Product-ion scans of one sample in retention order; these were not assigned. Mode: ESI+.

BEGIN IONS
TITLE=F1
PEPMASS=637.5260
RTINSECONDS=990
229.0072 15
247.1726 6
365.2499 6
393.0867 5
439.9436 6
440.4436 6
616.5741 9
637.5328 100
END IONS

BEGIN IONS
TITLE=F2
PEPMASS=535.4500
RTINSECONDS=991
135.0500 55
231.0855 41
353.0883 50
381.2139 48
411.1347 100
413.8083 43
END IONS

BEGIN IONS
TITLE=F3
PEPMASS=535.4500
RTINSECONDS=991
124.0861 64
259.0872 100
454.9833 100
494.3853 64
END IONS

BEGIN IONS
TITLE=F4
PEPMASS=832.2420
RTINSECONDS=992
221.0838 20
222.0875 5
281.0514 18
282.0569 10
295.1036 3
341.0296 10
355.0717 100
356.0697 17
356.0822 6
357.0779 8
369.1210 3
394.8124 2
429.0917 8
429.1088 4
430.0840 6
489.0655 4
490.0748 3
491.9362 2
503.1083 9
504.1068 8
561.9105 3
577.1376 5
584.9141 2
610.6337 4
682.1269 3
688.4738 3
691.5119 2
832.2338 18
END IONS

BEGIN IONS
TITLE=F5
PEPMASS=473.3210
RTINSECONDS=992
132.9709 52
203.0296 72
216.9233 50
218.9318 60
270.0884 100
337.0182 50
418.2476 50
446.2325 45
446.2503 50
447.2631 47
END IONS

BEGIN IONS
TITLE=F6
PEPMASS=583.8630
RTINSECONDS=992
89.0530 4
90.9760 5
158.9640 34
176.0693 8
226.9545 100
227.9539 5
232.9799 6
243.9405 54
244.9545 10
307.1857 6
311.9331 7
379.9095 6
379.9209 10
381.0768 4
485.3994 5
END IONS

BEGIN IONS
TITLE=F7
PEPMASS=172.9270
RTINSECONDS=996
71.9281 5
79.0388 6
85.9524 10
88.0145 17
88.0210 13
90.9044 32
90.9797 100
91.9294 8
92.0342 5
158.0862 15
END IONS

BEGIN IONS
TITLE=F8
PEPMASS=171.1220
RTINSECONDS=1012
60.9871 4
71.9235 11
71.9300 86
72.0462 4
72.9370 46
84.9682 4
86.0141 6
88.9513 5
88.9798 22
88.9866 3
89.9412 100
112.9578 60
END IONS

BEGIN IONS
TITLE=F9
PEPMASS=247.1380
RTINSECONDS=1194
83.0609 7
84.0664 5
106.9745 7
107.0566 11
107.0624 16
124.0860 100
125.0956 5
141.9177 6
148.0831 22
148.0906 7
149.0924 5
165.1090 7
165.1193 8
166.1234 6
204.0991 6
END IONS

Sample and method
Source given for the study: cover crops
Preparation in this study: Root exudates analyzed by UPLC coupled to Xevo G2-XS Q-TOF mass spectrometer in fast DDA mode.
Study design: Root exudates of about 19 cover crop species were profiled by untapped LC-MS/MS in data-dependent acquisition mode. Each species has about three replicates, alongside pooled QC and blank samples. The design supports comparing exudate profiles between species.
This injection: material: root exudate
Dataset: CoverCrop RootExudates LCMS/MS DDA
